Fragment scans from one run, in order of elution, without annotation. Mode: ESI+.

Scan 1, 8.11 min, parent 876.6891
876.6823 100
735.6294 13
818.6687 10
184.0725 9
577.5200 6
603.5453 2
873.8582 1
691.6694 1
449.3993 1
603.5151 1
605.5389 1
632.6273 1
817.6094 1

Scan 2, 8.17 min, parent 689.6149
654.5548 100
672.5632 86
339.2898 69
340.2933 64
366.3076 28
365.3050 26
390.3080 12
389.3049 9
315.2706 7
316.2709 6
368.3276 6
364.2941 6
363.2912 6
367.3197 5
289.2540 4
290.2547 3
297.2541 3
271.2412 3
273.2565 3
653.5502 2
272.2463 2
298.2637 2

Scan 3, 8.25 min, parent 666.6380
631.5591 100
649.5691 18
340.2935 9
341.3001 8
648.6305 7
366.3099 6
365.3004 6
339.2902 6
342.3106 5
367.3123 5
364.2945 4
630.5577 4
314.2780 4
343.3126 3
629.5495 3
392.3236 3
313.2737 2
393.3257 2
315.2808 2

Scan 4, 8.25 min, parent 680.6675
663.4560 100
607.3917 31
551.3300 20
495.2686 19
680.6578 6
439.2054 4

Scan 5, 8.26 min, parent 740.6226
740.6243 100
723.6003 40
705.5834 22
339.2887 16
441.3411 13
467.3761 10
599.5038 7
658.5551 7
367.3070 5
705.6344 2
365.3037 2
599.4771 2
551.4983 2
453.3559 2
723.6871 2
369.3519 2
395.3055 2
269.2187 2
481.3868 2
415.3276 2
337.2811 1
311.2596 1

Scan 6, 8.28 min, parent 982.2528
982.2611 100
371.1008 18
355.0683 14
445.1191 11
429.0891 7
341.0195 5
281.0507 4
519.1396 2
266.9982 2
223.0669 1
503.1138 1
297.0785 1
593.1660 1
415.0306 1
519.1704 1
503.0943 1
369.9389 1

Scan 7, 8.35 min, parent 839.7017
839.7033 100
821.7089 31
780.6286 19
659.6548 13
656.6358 8
641.6453 4
292.3005 3
658.6499 2
293.3035 2
677.6639 2
264.2678 1
265.2726 1
634.6510 1
834.6832 1
643.6520 1

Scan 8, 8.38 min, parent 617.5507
617.5546 100
582.5452 18
599.6016 13
343.3129 4
250.2527 4
342.3084 4
315.2796 4
263.2541 3
314.2784 3
262.2540 3
251.2557 3
344.3161 2
316.2797 1
341.3042 1
313.2708 1
600.5577 1
581.5303 1
265.2594 1
248.2425 1

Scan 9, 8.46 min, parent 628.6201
593.5522 100
341.3061 37
327.2899 35
355.3226 19
313.2742 17
611.5607 7

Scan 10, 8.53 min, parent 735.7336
735.7375 100
88.1128 25
630.6187 17
184.0738 6
648.6310 5
700.6017 3
612.6082 3
185.0786 2
59.0632 1
634.6448 1
631.5552 1
262.2547 1
718.5964 1
675.5459 1
264.2653 1
264.2762 1
309.2129 1

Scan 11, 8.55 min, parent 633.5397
615.6277 100
266.2836 45
267.2867 33
284.2934 8
285.2966 4
367.3787 3
265.2648 3
264.2625 3

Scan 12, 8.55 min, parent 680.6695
663.4547 100
409.3315 35
607.3932 31
575.5051 30
645.5723 25
551.3267 24
381.3000 21
495.2668 21
663.5831 14
342.3077 10
383.3148 7
378.3086 7
341.3062 6
343.3116 5
379.3137 5
356.3268 5
407.3186 4
355.3229 3
357.3269 3
377.3071 3
439.2057 3
59.0622 3

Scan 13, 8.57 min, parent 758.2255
758.2227 100
281.0510 16
503.1091 14
429.0877 9
341.0171 8
355.0698 6
415.0358 6
221.0839 3
147.0642 2
326.9679 2
207.0300 1
184.0730 1
266.9980 1
295.1031 1
563.0723 1

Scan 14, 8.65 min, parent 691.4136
413.2668 100
301.1400 28
656.5765 12
674.5870 9
657.5906 5
368.3326 3
341.3063 3
390.3102 2
550.5136 2
392.3292 2

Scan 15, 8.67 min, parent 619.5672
264.2689 100
601.6077 94
250.2526 82
265.2721 75
251.2561 59
589.6104 17
282.2815 14
268.2650 12
238.2531 10
283.2815 10
252.2688 9
269.2687 8
253.2691 8
279.2875 6
239.2546 4
369.3979 4

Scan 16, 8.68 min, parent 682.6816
647.5911 100
665.4593 60
619.6222 22
609.3986 19
59.0623 17
665.5770 17
497.2796 12
382.3379 11
340.2935 10
637.6395 9
553.3248 7
383.3513 6
608.3870 6
646.5964 5
327.2831 5
355.3097 5
423.3644 5
665.6072 5
366.3077 5
496.2759 4
577.5256 4
341.2953 4

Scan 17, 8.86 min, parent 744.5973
727.6229 100
709.6144 87
339.2903 28
445.3681 23
197.0802 21
603.5345 19
371.3328 8
367.3266 3
311.2943 3
353.3187 2
419.3501 2
365.3044 2
237.1097 2

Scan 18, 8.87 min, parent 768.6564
627.5345 100
768.6611 51
423.3801 14
751.6249 7
341.3050 5
339.2926 5
495.4186 4
733.6273 3
467.3661 3
119.0284 3
385.2641 3
118.1229 3
523.4709 2
651.6588 2

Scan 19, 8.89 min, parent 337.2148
59.0622 100
337.2141 79
279.0916 7
320.2847 4
295.2120 4
319.1956 3
59.0859 3

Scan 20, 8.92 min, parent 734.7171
734.7110 100
633.6353 15
463.3792 11
184.0718 9
717.6118 7
59.0619 7
491.4070 6
519.4407 5
437.3649 3
547.4734 3
435.3589 2
632.6351 2
699.6102 2
465.3931 2
493.4299 2
658.6434 2
547.4898 1
517.4148 1
547.4528 1
517.4448 1
545.4675 1
698.6235 1

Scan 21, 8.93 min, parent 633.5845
264.2692 100
265.2725 75
615.6283 44
282.2794 16
603.6272 14
283.2829 14
252.2683 10
253.2717 8
631.6216 3
369.3935 3
368.3893 3

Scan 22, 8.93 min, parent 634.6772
616.6403 100
268.3005 64
265.2726 27
264.2675 18
266.2755 11
286.3117 11
366.3752 5
283.2816 4
632.6277 3
282.2812 2
349.3518 2
604.6353 2

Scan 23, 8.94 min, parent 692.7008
692.7045 100
657.5815 37
414.2690 25
341.3069 21
369.3411 20
675.5911 18
391.3229 17
413.2669 16
674.6706 14
301.1393 7
59.0625 7
302.1473 6
317.2872 6
577.5332 5
363.2921 3
634.6707 3
264.2715 3
423.3939 2
690.5214 2
289.2556 2
675.6470 2
577.5066 2

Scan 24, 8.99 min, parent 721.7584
686.6182 100
422.3720 21
339.2889 18
340.2932 17
704.6281 17
421.3671 16
450.4011 4
311.2585 2
449.3987 2

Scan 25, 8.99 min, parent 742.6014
742.5918 100
443.3153 32
603.5349 23
601.5219 19
627.5430 4
417.2979 2
469.3406 2
686.6480 2
265.2465 2
725.5900 2
417.2836 1
707.5376 1
707.4838 1
707.6210 1
689.4988 1
363.2842 1
551.4990 1

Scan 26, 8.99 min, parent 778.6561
743.6229 100
761.6473 22
221.0472 15
495.4429 13
593.5471 10
473.3306 10
713.5630 8
710.3775 8
283.2646 8
701.5872 7
489.3437 7
481.4395 6
725.6250 6
473.3145 6
519.4509 5
88.1130 5
461.2982 5
237.0505 4
659.6461 4
479.3122 4
725.6427 4
473.3538 4

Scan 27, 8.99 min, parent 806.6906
806.6856 100
575.5042 29
547.4767 8
535.4479 7
507.4041 6
184.0719 3
623.4932 3
521.4617 2
509.4203 2
789.6703 2
747.4957 2
533.4088 2
789.6023 2
603.5254 1
197.1527 1
414.2742 1
549.5095 1
519.4493 1
522.4554 1
339.2878 1
771.6550 1
748.5867 1

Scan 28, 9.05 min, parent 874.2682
874.2664 100
184.0733 56
839.7164 25
577.4861 15
575.5077 15
603.5027 15
601.5171 11
689.6450 8
589.5007 7
573.4763 7
603.5484 7
575.4744 7
857.7159 7
871.9688 7
563.5120 6
587.4985 6
573.5021 5
576.5057 5
585.4920 4
599.5096 3
577.5394 3
59.0633 3

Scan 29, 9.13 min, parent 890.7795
890.7734 100
855.7449 83
601.5209 35
573.4893 35
575.5046 33
873.7546 14
603.5378 12
591.4931 7
837.7299 7
590.4863 4
577.5160 4
605.5419 3
549.4853 3
547.4731 3
604.5396 3
576.5063 3
339.2880 2
599.5028 2
619.5247 2

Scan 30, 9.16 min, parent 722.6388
722.6393 100
423.3577 26
522.5208 14
687.6230 13
453.3938 9
704.6956 6
603.5366 5
705.6333 4
540.5336 4
479.4081 4
245.1886 4
519.4420 3
705.6055 3
273.2220 2
449.3584 2
507.4449 2
477.3987 2
465.3999 2
409.3390 2
299.2429 2
705.4998 2
339.2791 2

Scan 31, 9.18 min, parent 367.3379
88.1129 100
89.1159 40
367.3374 37
322.3076 4
145.1011 3
301.1437 3
159.1190 3
322.3227 2

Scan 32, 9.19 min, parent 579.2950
301.1408 100
579.2894 17

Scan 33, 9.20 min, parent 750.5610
750.5591 100
88.1129 7
733.6679 2
715.6746 2
732.7366 1
424.3585 1
522.5134 1
479.4055 1
523.5450 1
494.4888 1
481.4135 1
732.7075 1
496.5045 1
631.5641 1
425.3784 1
425.3541 1
524.5324 1
493.4241 1
709.3872 1
478.3833 1

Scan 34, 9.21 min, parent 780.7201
745.6228 100
495.4396 79
763.6893 35
521.4660 24
523.4847 19
763.6302 17
508.4736 16
535.4965 15
88.1131 15
640.6208 15
640.6454 14
467.4100 14
475.3444 13
221.0570 12
549.4921 11
480.4490 11
639.5634 11
184.0769 11
507.3902 10
715.5732 10
493.4151 10
679.6284 9

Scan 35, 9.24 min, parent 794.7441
653.5541 100
521.4628 42
549.4866 29
535.4625 28
734.5474 27
88.1119 26
132.1367 25
507.4239 17
507.4467 15
507.4626 14
792.1714 14
495.4495 14
759.6242 14
605.5409 12
538.4622 11
522.5302 11
776.7484 10
736.7485 10
577.5170 9
535.4874 9
264.2732 8
117.0958 8

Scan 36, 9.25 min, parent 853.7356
853.7391 100
564.5077 23
818.7227 12
563.5026 11
536.4760 10
836.7369 9
577.5192 6
535.4706 6
576.5092 5
550.4915 5
578.5167 4
562.4921 4
835.7186 3
571.4709 3
575.5014 3
549.4861 3
566.5155 2
592.5401 2
561.4868 2
548.4763 2
597.4917 2
565.5179 1

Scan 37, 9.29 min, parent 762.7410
491.4091 100
519.4402 70
547.4728 52
575.5044 45
463.3784 43
465.3941 32
493.4234 19
545.4572 18
573.4880 15
745.6317 11
521.4595 10
680.6245 9
601.5196 9
184.0720 5
517.4254 5
311.2586 4
508.5072 3
237.2180 3
727.6315 3
283.2283 2
437.3582 2
339.2878 2

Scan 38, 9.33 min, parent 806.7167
523.4709 100
495.4389 55
789.7331 44
521.4593 36
549.4885 36
535.4806 23
789.6495 23
507.4604 16
771.6513 14
264.2697 13
789.6912 13
506.4563 11
519.4433 10
547.4770 9
184.0740 9
551.4766 7
550.5031 7
509.4702 7
552.5222 7
285.2436 6
623.5084 6
561.4641 6

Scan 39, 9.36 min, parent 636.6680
636.6685 100
618.6572 27
268.3018 15
368.3887 6
286.3122 3
601.5137 3
634.6378 1
619.5328 1
313.2732 1
601.5494 1

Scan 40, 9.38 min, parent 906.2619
906.2628 100
429.0905 17
355.0698 12
341.0202 5
589.5168 5
603.5384 4
281.0492 4
221.0838 3
871.7750 3
889.7742 2
606.5225 2
607.5213 1
503.1057 1
588.5157 1
604.5363 1
889.2410 1
295.1015 1
207.0320 1
415.0387 1
267.0003 1
870.7466 1
575.5067 1

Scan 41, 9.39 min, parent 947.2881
947.2905 100
59.0636 3
944.2419 1
629.5263 1
576.5231 1

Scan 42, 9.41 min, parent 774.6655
522.5234 100
756.7229 58
540.5341 18
739.6644 18
505.4248 10
757.6749 6
504.5155 6
264.2673 5
284.2957 4
502.4921 4
184.0717 4
507.4393 3
519.4406 3
266.2857 3
449.3983 3
536.5095 2
256.2648 2
520.5113 2

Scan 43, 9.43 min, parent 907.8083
907.7993 100
590.5242 15
872.7817 12
604.5386 10
589.5221 8
890.7849 6
603.5348 5
59.0627 2
618.5555 2
576.5079 2
608.5297 1
575.5061 1
592.5372 1
602.5211 1
625.5174 1
578.5220 1
607.5192 1
605.5501 1

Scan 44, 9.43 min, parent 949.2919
949.2877 100
921.7352 13
59.0631 6
88.1111 2
102.1332 2
921.6842 2
921.7955 2
890.7366 2
793.6004 2
766.7385 2
627.5492 1

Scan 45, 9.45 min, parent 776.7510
522.5242 100
505.4257 71
758.7355 65
479.4073 44
533.4555 43
494.4929 41
477.3907 37
540.5339 31
519.4383 27
507.4414 24
491.4100 20
561.4857 20
545.4595 16
759.6487 16
547.4713 16
573.4886 15
575.5077 15
520.5103 15
512.5010 10
589.5229 9
559.4758 9
504.5143 8

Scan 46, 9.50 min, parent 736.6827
701.6451 100
736.6761 56
437.3997 17
339.2899 13
719.6589 7
451.4155 7
325.2744 4
465.4259 2

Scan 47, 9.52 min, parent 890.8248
591.4987 100
603.5356 54
619.5314 18
873.7574 17
577.5201 15
575.5051 15
617.5157 10
549.4897 8
855.7457 7
563.4697 3
601.5195 3
565.4836 3
605.5428 2
253.2166 2
593.5121 2

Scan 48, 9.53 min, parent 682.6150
682.6240 100
383.3298 63
369.3499 53
665.4558 30
365.3182 18
609.3986 15
665.5981 13
664.6857 12
665.4888 8
297.2504 7
497.2695 6
161.1298 6
665.5653 5
496.2736 5
553.3476 4
552.3412 4
215.1773 4
553.3238 3
647.5786 3
127.1097 3
279.2334 3
243.2133 3

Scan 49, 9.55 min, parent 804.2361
521.5154 100
523.5307 99
785.7470 75
520.5096 74
522.5246 47
414.2715 43
786.7589 42
540.5261 38
539.5169 37
804.2301 33
541.5331 30
518.4360 27
371.1067 24
542.5377 23
501.6973 21
549.4831 20
266.2905 20
355.0658 19
520.4441 17
503.4945 17
506.5227 16
786.6724 16

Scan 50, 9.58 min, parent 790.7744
519.4408 100
547.4721 78
491.4102 39
575.5040 25
493.4256 19
573.4878 15
773.6650 10
549.4880 9
521.4549 7
545.4551 7
601.5204 4
508.5071 3
311.2580 3
237.2207 3
603.5345 2

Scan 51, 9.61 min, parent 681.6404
681.6342 100
664.4565 69
608.3914 15
552.3303 10
496.2713 8
663.6262 4
495.2688 3
599.5513 3
439.1952 2
663.6708 2
339.2920 2
551.3245 2
340.2918 2
664.5906 2
496.2944 2

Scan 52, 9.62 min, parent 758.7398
758.7355 100
740.7270 52
184.0731 22
264.2686 16
374.3770 14
502.4976 13
722.7116 3
392.3840 2
280.2629 2

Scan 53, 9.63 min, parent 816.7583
545.4573 100
519.4410 83
573.4879 75
575.5037 58
547.4711 50
799.6816 26
517.4238 25
534.4888 24
546.4564 10
521.4552 9
601.5170 9
311.2589 7
549.4817 4
781.6716 4
339.2891 4
599.5021 3
571.4708 3
814.1010 3
491.4066 3
237.2200 2
263.2370 2
798.7678 2

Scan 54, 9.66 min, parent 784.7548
784.7550 100
264.2690 24
502.4977 23
184.0723 9
280.2653 1
766.7214 1
508.4480 1

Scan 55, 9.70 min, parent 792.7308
523.4647 100
522.4609 95
521.4526 84
520.4460 46
547.4663 44
549.4795 44
548.4771 30
575.4982 26
493.4189 26
519.4397 23
492.4149 19
546.4591 19
577.5101 18
495.4343 18
775.6738 16
551.4920 14
550.4867 12
494.4273 12
574.4927 10
576.5092 10
491.4102 7
774.7629 6

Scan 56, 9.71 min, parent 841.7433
572.4755 100
496.4444 98
824.6863 73
495.4406 69
571.4753 46
576.5059 44
596.4733 37
518.4282 37
546.4561 33
574.4924 32
517.4238 22
570.4597 20
545.4566 19
624.5077 17
544.4499 16
573.4895 16
575.5013 15
568.4481 14
600.5075 13
311.2493 12
520.4450 12
598.4839 12

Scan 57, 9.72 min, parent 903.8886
603.5323 100
604.5342 75
821.6642 31
885.7899 24
631.5646 15
605.5413 12
886.8023 10
886.7618 9
601.5192 9
575.4972 8
88.1136 8
602.5225 7
577.5122 6
630.5476 5
621.5444 5
798.7675 5
816.7840 5
620.5317 4
804.7820 4
868.7762 4
564.5112 4
589.5189 4

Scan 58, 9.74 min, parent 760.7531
184.0728 100
760.7584 50
742.7455 30
394.4022 4
383.3318 4
124.9987 3
758.1747 3
724.7349 2
521.4548 2

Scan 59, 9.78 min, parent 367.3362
88.1133 100
367.3373 53
89.1164 34
322.3127 4
159.1176 3
145.1042 3
241.1870 2

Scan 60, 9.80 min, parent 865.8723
578.5214 100
577.5167 79
848.7465 73
865.8636 70
566.4827 41
88.1126 39
521.4587 39
605.5448 39
797.6635 38
606.5491 35
576.5164 28
552.5072 28
606.5714 24
592.5096 23
551.4952 23
579.5211 21
849.6948 21
771.6620 17
806.7910 16
595.4922 15
565.5117 15
595.4686 14

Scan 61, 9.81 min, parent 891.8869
891.8843 100
88.1132 11
578.5215 9
804.7778 9
604.5446 5
577.5190 5
592.5056 5
874.7501 4
547.4756 3
591.5010 3
603.5401 2
621.4922 2
618.5153 2
522.5245 2
574.4814 1
619.5305 1
576.5048 1
809.6611 1
856.7505 1
575.5104 1
617.5114 1
573.4767 1

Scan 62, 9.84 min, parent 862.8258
577.5211 100
575.5049 39
88.1134 37
549.4909 35
603.5369 27
845.7246 10
563.5189 8
845.7748 7
563.4718 6
589.4832 5
313.2752 4
339.2900 4
562.5202 4
591.4995 2
571.4750 2

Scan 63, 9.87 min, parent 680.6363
663.4531 100
680.6367 46
607.3889 23
409.3828 19
551.3300 19
495.2621 16
327.3031 4
439.2078 4
259.2405 4
271.2449 4
203.1790 4
217.1932 3
663.6117 3
175.1463 3
149.1317 3
257.2258 3
135.1169 3
161.1338 2
137.1332 2
109.1013 2
426.4121 2
285.2579 2

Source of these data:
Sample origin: Homo sapiens
Time: 24 h
Material: cultured hepatoma cells
Treatment: oleic acid 200 uM
Strain: HuH-7 Lok
Genotype: PPP1R3B overexpression
Medium: delipidated serum DMEM
Method: positive mode QTOF lipidomics
Study: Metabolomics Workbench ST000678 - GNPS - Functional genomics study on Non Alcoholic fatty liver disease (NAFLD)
